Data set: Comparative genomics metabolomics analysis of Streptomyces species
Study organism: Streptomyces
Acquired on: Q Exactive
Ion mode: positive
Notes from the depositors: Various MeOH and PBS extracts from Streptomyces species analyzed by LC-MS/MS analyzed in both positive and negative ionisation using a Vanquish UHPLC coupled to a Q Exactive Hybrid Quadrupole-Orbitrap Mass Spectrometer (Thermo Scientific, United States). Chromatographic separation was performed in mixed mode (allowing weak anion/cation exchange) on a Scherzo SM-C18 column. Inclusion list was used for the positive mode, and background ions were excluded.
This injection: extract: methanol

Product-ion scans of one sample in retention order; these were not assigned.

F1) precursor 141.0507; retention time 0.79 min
idx,mz,int
1,119.019,9999
2,101.026,6835
3,119.036,4453
4,137.030,4343
5,100.025,1684
6,118.035,1074
7,113.964,995
8,131.974,932
9,101.009,908
10,72.938,629
11,114.040,605
12,132.051,567
13,83.015,549
14,90.948,536
15,105.004,479

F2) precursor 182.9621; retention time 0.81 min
idx,mz,int
1,134.999,9999
2,162.994,9545
3,153.009,6249
4,172.978,1117
5,116.988,920
6,144.983,903
7,105.004,499

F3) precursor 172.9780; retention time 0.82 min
idx,mz,int
1,162.994,9999
2,134.999,3405
3,153.009,2401
4,172.978,884
5,144.983,762
6,105.004,572
7,116.989,311
8,145.035,302

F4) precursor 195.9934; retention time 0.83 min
idx,mz,int
1,190.989,9999
2,162.994,4834
3,134.999,1503
4,153.009,951
5,172.978,847
6,173.030,537
7,144.983,385

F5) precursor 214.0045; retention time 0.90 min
idx,mz,int
1,190.989,9999
2,162.994,2257
3,172.978,1006
4,214.005,676
5,134.999,558
6,153.009,331

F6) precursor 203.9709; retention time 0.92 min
idx,mz,int
1,193.987,9999
2,165.992,4399
3,137.997,4218
4,156.008,2239
5,203.972,1894
6,136.996,1177
7,192.986,956
8,164.991,886
9,175.977,841
10,155.007,679
11,119.987,573
12,136.000,458
13,191.990,444
14,147.982,434
15,163.995,354

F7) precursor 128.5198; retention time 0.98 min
idx,mz,int
1,82.014,9999
2,86.993,8754
3,110.008,6127
4,83.015,2163
5,87.994,1864
6,111.010,1489
7,105.003,958
8,100.024,416

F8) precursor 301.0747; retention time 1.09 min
idx,mz,int
1,164.921,9999
2,232.908,1390
3,301.076,1372

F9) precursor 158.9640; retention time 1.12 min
idx,mz,int
1,90.977,9999
2,113.071,1368
3,83.061,350

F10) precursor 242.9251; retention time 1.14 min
idx,mz,int
1,219.985,9999
2,106.951,5663
3,191.990,2832
4,225.109,1847
5,127.073,1400
6,218.984,968
7,195.099,960
8,201.974,887
9,207.099,825
10,163.995,715
11,136.000,595
12,154.010,443
13,190.989,401
14,174.938,366
15,211.094,321
16,213.109,315
17,90.977,305

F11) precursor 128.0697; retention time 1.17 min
idx,mz,int
1,128.069,9999
2,100.025,8429
3,86.993,6491
4,105.004,5095
5,82.014,5069
6,86.055,3729
7,85.051,2994
8,86.049,2502
9,110.009,1824
10,118.035,1821
11,123.014,479

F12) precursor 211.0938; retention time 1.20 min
idx,mz,int
1,124.037,9999
2,211.094,8593
3,152.032,6742
4,139.073,4065
5,108.042,2568
6,127.073,590

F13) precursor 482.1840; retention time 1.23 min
idx,mz,int
1,273.131,9999
2,127.073,6122
3,139.073,5737
4,255.120,1993
5,210.080,1518
6,273.097,1359
7,225.110,1056
8,237.110,584
9,241.105,583
10,243.121,472
11,223.095,441
12,169.084,420
13,209.078,364
14,227.090,307

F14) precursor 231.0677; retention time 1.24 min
idx,mz,int
1,210.080,9999
2,211.083,2206
3,212.074,1293
4,231.068,782
5,88.076,744
6,123.011,620
7,226.041,446
8,70.066,352
9,100.076,320
10,199.119,308

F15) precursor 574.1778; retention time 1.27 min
idx,mz,int
1,232.061,9999
2,233.065,6215
3,366.109,6103
4,365.105,3672
5,203.053,2014
6,144.993,1050
7,251.061,994
8,185.042,960
9,204.056,895
10,250.059,832
11,293.071,711
12,186.045,379
13,292.070,360

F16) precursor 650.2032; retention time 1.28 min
idx,mz,int
1,232.061,9999
2,441.122,4179
3,250.059,1918
4,144.993,507

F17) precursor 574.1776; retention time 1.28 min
idx,mz,int
1,232.061,9999
2,233.064,6152
3,366.109,6108
4,365.105,3960
5,203.053,2182
6,144.993,936
7,185.042,915
8,204.056,915
9,251.060,716
10,250.059,689
11,443.119,609
12,293.072,519
13,186.046,441
14,252.057,342

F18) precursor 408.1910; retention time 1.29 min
idx,mz,int
1,181.108,9999
2,182.112,9330
3,199.094,3281
4,139.098,2917
5,199.119,2416
6,200.122,2367
7,200.097,2306
8,153.088,1481
9,140.102,1449
10,232.061,1449
11,210.079,1142
12,139.073,729
13,154.093,676
14,247.108,622
15,200.164,535
16,98.061,469
17,250.059,442
18,102.092,407
19,251.061,405
20,163.098,353
21,211.082,349

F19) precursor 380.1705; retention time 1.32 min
idx,mz,int
1,139.073,9999
2,171.099,3720
3,140.078,3401
4,172.103,1986
5,210.080,1317
6,211.083,1164
7,127.073,1110
8,140.068,915
9,252.057,370
10,234.057,362
11,172.132,300

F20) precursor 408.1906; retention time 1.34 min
idx,mz,int
1,181.108,9999
2,182.112,9569
3,139.098,2998
4,200.122,2356
5,199.119,2314
6,140.102,1495
7,199.094,909
8,200.097,578
9,153.088,565
10,247.108,533
11,232.062,483
12,98.061,475
13,210.080,413
14,163.098,389
15,100.076,337
16,97.076,334
17,164.102,301

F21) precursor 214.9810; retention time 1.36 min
idx,mz,int
1,172.988,9999
2,154.978,9242
3,214.981,1207
4,139.954,1088
5,157.965,991
6,79.022,593
7,136.967,357

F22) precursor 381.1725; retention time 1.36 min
idx,mz,int
1,139.073,9999
2,171.099,3652
3,140.078,3596
4,172.103,1766
5,127.073,1734
6,210.080,1470
7,211.082,1066
8,140.068,734
9,250.059,485
10,243.120,321
11,172.133,312

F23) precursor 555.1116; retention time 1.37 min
idx,mz,int
1,441.121,9999
2,250.059,5356
3,268.070,1122
4,477.097,654
5,210.080,559
6,481.073,539
7,248.036,315
8,310.062,301

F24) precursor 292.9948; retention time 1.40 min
idx,mz,int
1,172.988,9999
2,154.978,8637
3,214.981,7987
4,232.992,6445
5,157.965,430
6,136.967,407
7,139.954,373
8,256.008,361

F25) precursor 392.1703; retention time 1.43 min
idx,mz,int
1,183.099,9999
2,139.073,4863
3,127.073,1955
4,210.079,491

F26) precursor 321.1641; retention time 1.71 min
idx,mz,int
1,183.099,9999
2,195.099,4138
3,165.088,1431
4,321.164,1061
5,139.073,752
6,127.073,716

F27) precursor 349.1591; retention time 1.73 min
idx,mz,int
1,211.094,9999
2,223.094,6816
3,139.073,3210
4,349.159,607
5,165.088,475
6,127.073,381
7,193.083,377
8,85.029,357

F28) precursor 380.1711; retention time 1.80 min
idx,mz,int
1,139.073,9999
2,171.099,3960
3,210.080,1208

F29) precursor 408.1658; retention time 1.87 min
idx,mz,int
1,199.094,9999
2,153.088,6415
3,210.079,1189

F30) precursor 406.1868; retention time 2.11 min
idx,mz,int
1,197.115,9999
2,139.073,5214
3,127.073,3247

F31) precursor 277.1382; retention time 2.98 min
idx,mz,int
1,139.073,9999
2,277.138,2602
3,127.073,2361
4,139.059,1348
5,151.073,1301
6,138.055,945
7,146.081,362
8,127.059,345
9,126.055,311

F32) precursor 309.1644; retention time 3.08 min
idx,mz,int
1,139.073,9999
2,151.073,7416
3,177.066,4650
4,127.073,3733
5,183.099,1990
6,171.099,1621
7,309.163,381

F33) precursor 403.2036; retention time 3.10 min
idx,mz,int
1,139.073,9999
2,127.073,4985
3,151.073,1063
4,277.138,815
5,265.139,327

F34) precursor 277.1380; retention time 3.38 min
idx,mz,int
1,139.073,9999
2,277.138,6005
3,127.073,4563
4,151.073,2580

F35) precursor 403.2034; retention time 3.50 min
idx,mz,int
1,139.073,9999
2,127.073,5624
3,151.073,1099
4,277.138,832

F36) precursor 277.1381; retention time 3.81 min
idx,mz,int
1,139.073,9999
2,277.138,5668
3,127.073,4421
4,151.073,2475

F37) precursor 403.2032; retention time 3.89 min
idx,mz,int
1,139.073,9999
2,127.073,5683
3,151.073,1171
4,277.138,820

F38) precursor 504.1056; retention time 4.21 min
idx,mz,int
1,325.071,9999
2,218.034,9535
3,200.023,8354
4,160.028,5112
5,343.081,2783
6,142.018,2220
7,178.039,1072
8,182.012,602
9,236.044,375

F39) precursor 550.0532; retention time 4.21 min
idx,mz,int
1,218.034,9999
2,325.071,8930
3,200.023,7763
4,160.028,4467
5,343.081,2346
6,142.017,1926
7,178.039,1103
8,236.045,536
9,406.995,520
10,182.012,511
11,120.879,305
12,281.947,304

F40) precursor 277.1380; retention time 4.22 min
idx,mz,int
1,139.073,9999
2,277.138,4785
3,127.073,4170
4,151.073,2353

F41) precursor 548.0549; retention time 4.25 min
idx,mz,int
1,218.034,9999
2,325.071,8305
3,200.023,7939
4,160.028,4597
5,343.081,2571
6,142.018,1905
7,178.039,1067
8,182.012,507
9,404.998,465
10,236.044,459
11,118.881,334

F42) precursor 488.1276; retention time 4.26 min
idx,mz,int
1,327.104,9999
2,267.083,9062
3,207.061,7094
4,309.093,6669
5,202.056,3276
6,363.081,3066
7,225.072,2671
8,345.069,2398
9,285.093,1931
10,162.061,1542
11,345.114,1456
12,220.022,1257
13,238.032,1126
14,144.051,995
15,220.067,827
16,209.077,817
17,249.072,629
18,227.088,617
19,350.119,517
20,160.001,481
21,142.035,397
22,178.012,332
23,309.057,319
24,160.046,313

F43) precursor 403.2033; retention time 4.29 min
idx,mz,int
1,139.073,9999
2,127.073,5693
3,151.073,1167
4,277.138,831

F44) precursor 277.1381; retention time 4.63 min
idx,mz,int
1,139.073,9999
2,127.073,3845
3,277.138,2993
4,151.073,2025

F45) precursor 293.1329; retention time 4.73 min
idx,mz,int
1,139.073,9999
2,127.073,5829
3,155.068,1440
4,167.068,452

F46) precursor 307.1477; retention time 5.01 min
idx,mz,int
1,139.073,9999
2,127.073,5000
3,277.139,4284
4,307.149,3474
5,151.073,2693
6,152.068,1670
7,169.095,1629
8,137.833,336

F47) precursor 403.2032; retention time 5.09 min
idx,mz,int
1,139.073,9999
2,127.073,5722
3,151.073,1066
4,277.138,750

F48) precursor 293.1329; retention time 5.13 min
idx,mz,int
1,139.073,9999
2,127.073,5424
3,155.068,1560
4,167.068,422
5,97.051,333

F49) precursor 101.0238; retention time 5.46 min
idx,mz,int
1,73.029,9999
2,101.024,2313
3,91.040,549
4,83.050,399

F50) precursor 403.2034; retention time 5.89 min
idx,mz,int
1,139.073,9999
2,127.073,5829
3,151.073,1192
4,277.138,818

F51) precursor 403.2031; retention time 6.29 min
idx,mz,int
1,139.073,9999
2,127.073,5297
3,151.073,1123
4,277.138,782
